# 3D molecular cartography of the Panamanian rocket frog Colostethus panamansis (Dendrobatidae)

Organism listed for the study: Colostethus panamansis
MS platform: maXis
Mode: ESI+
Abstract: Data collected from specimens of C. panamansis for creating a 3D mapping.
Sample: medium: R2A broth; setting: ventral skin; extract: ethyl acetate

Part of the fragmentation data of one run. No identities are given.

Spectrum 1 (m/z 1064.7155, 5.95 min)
s (> 33 %): 325.1130; 261.0368; 423.0899; 445.0706; 487.1680; 747.1964. m (8–33 %): 347.0958; 845.1758; 649.2196; 867.1561; 521.0700; 326.1200; 585.1416; 424.0938; 163.0612; 488.1758; 145.0498; 446.0746.

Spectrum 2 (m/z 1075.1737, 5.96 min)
s (> 33 %): 261.0376; 423.0891; 325.1096; 883.1236; 487.1687; 506.1407; 163.0597; 717.1746. m (8–33 %): 884.1245; 555.6325; 867.1515; 445.0744; 347.0906; 785.1396; 555.1335; 145.0492; 507.1528; 815.1612.

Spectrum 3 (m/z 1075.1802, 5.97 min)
s (> 33 %): 325.1144; 261.0345; 883.1121; 423.0903; 506.1339; 445.0785; 555.1268; 884.1173; 487.1664. m (8–33 %): 747.2044; 766.1478; 225.0126; 521.0689; 163.0607; 555.6320; 145.0482; 461.0353; 326.1149.

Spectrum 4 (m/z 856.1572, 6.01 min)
s (> 33 %): 347.0953; 261.0370; 445.0697; 325.1128; 423.0897. m (8–33 %): 163.0603; 487.1622; 326.1147; 348.1022; 145.0478; 225.0157; 98.9859; 289.0910; 747.1972; 262.0427. w (≤ 8 %): 127.0404; 416.8661; 769.2029.

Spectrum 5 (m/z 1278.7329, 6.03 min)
s (> 33 %): 325.1128; 423.0909; 261.0378; 747.1968; 845.1718; 487.1653. m (8–33 %): 649.2215; 867.1535; 445.0753; 521.0658; 424.0938; 846.1726; 748.1937; 868.1534; 769.1761; 163.0602; 326.1165; 1071.2994.

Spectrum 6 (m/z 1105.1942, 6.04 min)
s (> 33 %): 423.0878; 325.1134; 261.0357; 747.1964; 487.1630; 845.1707. m (8–33 %): 163.0586; 649.2061; 521.0659; 585.1368; 225.0164; 424.0924; 488.1829; 650.2238; 748.1906; 846.1940; 145.0516; 327.1211.

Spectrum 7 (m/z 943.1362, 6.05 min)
s (> 33 %): 261.0369; 325.1146. m (8–33 %): 423.0874; 163.0602; 326.1138; 127.0357; 225.0139; 145.0467; 289.0892. w (≤ 8 %): 146.0515; 471.7360; 487.1624; 407.9431; 164.0793; 936.0253; 445.0715; 267.7574; 229.0660.

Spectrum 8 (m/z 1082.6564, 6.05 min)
s (> 33 %): 261.0387; 325.1126. m (8–33 %): 423.0905; 487.1606; 800.1182; 649.2083; 347.0904; 445.0751; 475.9933; 898.0794; 747.2034; 573.9784; 702.1321; 262.0392; 163.0589; 289.0876; 472.2007; 801.1340.

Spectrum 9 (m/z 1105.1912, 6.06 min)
s (> 33 %): 325.1106; 261.0378; 423.0907; 747.1990. m (8–33 %): 649.2181; 845.1826; 487.1653; 521.0618; 262.0393; 424.0900; 748.1873; 163.0616; 488.1587; 586.1492; 811.2667; 326.1213. w (≤ 8 %): 585.1505; 225.0194.

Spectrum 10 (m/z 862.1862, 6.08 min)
s (> 33 %): 261.0360; 145.0493; 325.1104; 163.0604; 347.0971; 344.0853. m (8–33 %): 506.1400; 461.0398; 785.1437; 559.0137; 98.9836; 423.0907; 225.0127; 262.0357; 326.1158; 289.0945. w (≤ 8 %): 363.0642; 786.1373.

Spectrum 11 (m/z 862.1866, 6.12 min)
s (> 33 %): 261.0374; 325.1146; 347.0963; 145.0480; 506.1408; 163.0593; 344.0864. m (8–33 %): 785.1465; 461.0359; 225.0135; 98.9836; 423.0894; 559.0141. w (≤ 8 %): 127.0387; 445.0725; 326.1163; 540.9978; 363.0652.

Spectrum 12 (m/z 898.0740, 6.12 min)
s (> 33 %): 378.0234; 261.0353; 325.1147; 163.0582; 145.0490; 540.0807. m (8–33 %): 476.0102; 477.0070; 313.9531; 262.0402; 275.9880; 360.0129; 331.9660; 379.0264; 225.0175; 702.1335; 376.0320; 423.0879.

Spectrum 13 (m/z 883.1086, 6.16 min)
s (> 33 %): 461.0399. m (8–33 %): 479.0454; 462.0407; 559.0055; 785.1440; 347.0920; 363.0599; 480.0497; 767.1415; 786.1539; 883.1101. w (≤ 8 %): 429.9948; 401.0056; 445.0758; 623.1046; 484.0697; 364.0711; 665.1141.

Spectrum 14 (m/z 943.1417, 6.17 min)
s (> 33 %): 261.0380; 325.1143. m (8–33 %): 326.1193; 163.0552; 487.1691; 262.0428; 347.0951; 98.9860; 225.0152. w (≤ 8 %): 423.0907; 521.0694; 649.2366; 615.3125; 248.0811; 519.7253; 217.0719; 473.0273; 229.9283.

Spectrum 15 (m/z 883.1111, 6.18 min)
s (> 33 %): 461.0387. m (8–33 %): 559.0139; 785.1451; 363.0732; 479.0506; 261.0407; 560.0245. w (≤ 8 %): 349.0821; 786.1483; 606.0877; 364.0807; 702.1266; 768.1519; 347.0878; 470.5275; 298.9864; 623.0875; 185.0404.

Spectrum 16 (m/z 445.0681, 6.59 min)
s (> 33 %): 347.0929; 225.0860. m (8–33 %): 152.0535; 110.0601; 226.0893; 96.0845; 197.0948; 154.1297. w (≤ 8 %): 185.0451; 348.0976; 189.0662; 210.0841; 158.0467; 110.0357; 159.1155; 272.0063; 169.0654; 377.1527.

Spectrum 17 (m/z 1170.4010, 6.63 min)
s (> 33 %): 325.1095. m (8–33 %): 163.0605; 326.1176; 145.0468; 487.1725; 488.1831; 243.0985; 155.0808. w (≤ 8 %): 265.1329; 271.0971; 127.0426; 469.1475; 587.0074; 164.0562; 785.6575; 325.1666; 348.0613; 724.8816.

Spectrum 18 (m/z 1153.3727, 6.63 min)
s (> 33 %): 325.1155; 487.1674; 163.0590; 145.0507. m (8–33 %): 289.0907; 326.1204; 109.0278; 649.2255; 488.1778; 649.1910; 905.6736; 97.0302. w (≤ 8 %): 347.1089; 566.9828; 803.8920; 489.2056; 600.0075; 640.5776.

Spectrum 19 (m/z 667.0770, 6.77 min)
s (> 33 %): 622.0262. m (8–33 %): 163.0584; 623.0362; 145.0475; 540.0015. w (≤ 8 %): 348.0704; 127.0370; 254.9526; 312.1499; 152.0541; 164.0615; 308.1613; 455.9803; 243.0838; 352.1080.

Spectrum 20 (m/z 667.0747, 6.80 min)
s (> 33 %): 622.0280. m (8–33 %): 623.0255; 163.0596. w (≤ 8 %): 145.0516; 325.1157; 518.7458; 607.1417; 540.0137; 344.0869; 472.2397; 156.0737; 271.0782; 185.0382.

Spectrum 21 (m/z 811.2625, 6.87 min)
s (> 33 %): 145.0491; 163.0585; 325.1123. m (8–33 %): 127.0362; 164.0656; 146.0548. w (≤ 8 %): 348.0710; 109.0247; 99.0436; 327.1213; 289.0899; 307.1014; 203.0537; 487.1684.

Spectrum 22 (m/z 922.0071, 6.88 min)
s (> 33 %): 922.0170. m (8–33 %): 348.0706; 136.0646. w (≤ 8 %): 279.0545; 638.0457; 780.7469; 384.7002; 856.3008; 889.8398; 565.1658; 603.0053; 423.0897; 577.9182; 569.1821; 677.9814; 306.8453; 566.2086; 183.0783.

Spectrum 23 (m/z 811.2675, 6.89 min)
s (> 33 %): 145.0489; 163.0590; 325.1098. m (8–33 %): 127.0379; 289.0904. w (≤ 8 %): 146.0534; 327.1168; 326.1213.

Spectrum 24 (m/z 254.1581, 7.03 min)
s (> 33 %): 195.1121. m (8–33 %): 167.1187; 254.1606; 125.0718; 196.1134.

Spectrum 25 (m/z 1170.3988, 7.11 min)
s (> 33 %): 325.1137. m (8–33 %): 145.0495; 163.0598; 326.1144; 487.1617. w (≤ 8 %): 348.0707; 327.1108; 488.1692; 290.1063.

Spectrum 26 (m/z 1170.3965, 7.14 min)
s (> 33 %): 325.1121. m (8–33 %): 145.0497; 348.0699; 326.1164; 487.1683; 163.0607; 289.0915; 649.2087. w (≤ 8 %): 136.0592; 469.1526; 164.0609; 307.1014; 451.1321; 165.0539; 611.9312; 489.1849; 970.4333.

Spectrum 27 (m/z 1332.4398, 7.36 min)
s (> 33 %): 325.1107; 348.0700; 487.1640. m (8–33 %): 163.0589; 326.1155; 649.2252; 488.1824; 327.1302; 289.0963; 489.1681. w (≤ 8 %): 210.0913; 811.2753; 145.0494; 166.0804; 349.0807; 812.2800; 290.1359; 974.3453.

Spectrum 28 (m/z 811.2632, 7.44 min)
s (> 33 %): 145.0502; 163.0588; 325.1096. m (8–33 %): 127.0373; 289.0906; 146.0529; 164.0654. w (≤ 8 %): 181.0699; 348.0637; 98.0307; 110.0338; 326.1197; 145.0160; 136.0652; 97.0262; 103.0334; 299.0721; 425.1772.

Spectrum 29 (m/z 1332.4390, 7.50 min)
s (> 33 %): 325.1133; 487.1668; 163.0564. m (8–33 %): 145.0489; 326.1255; 649.2167; 348.0707; 349.0748; 488.1583. w (≤ 8 %): 650.2199; 489.1560; 811.2709; 289.0883; 163.0348; 704.4150; 289.1433; 325.1818; 451.1450.

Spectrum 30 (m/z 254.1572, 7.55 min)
s (> 33 %): 195.1122. m (8–33 %): 167.1171; 254.1555; 125.0699; 196.1149; 98.0595; 136.0602; 168.1237; 197.1246. w (≤ 8 %): 194.1314; 152.1044; 127.0891.
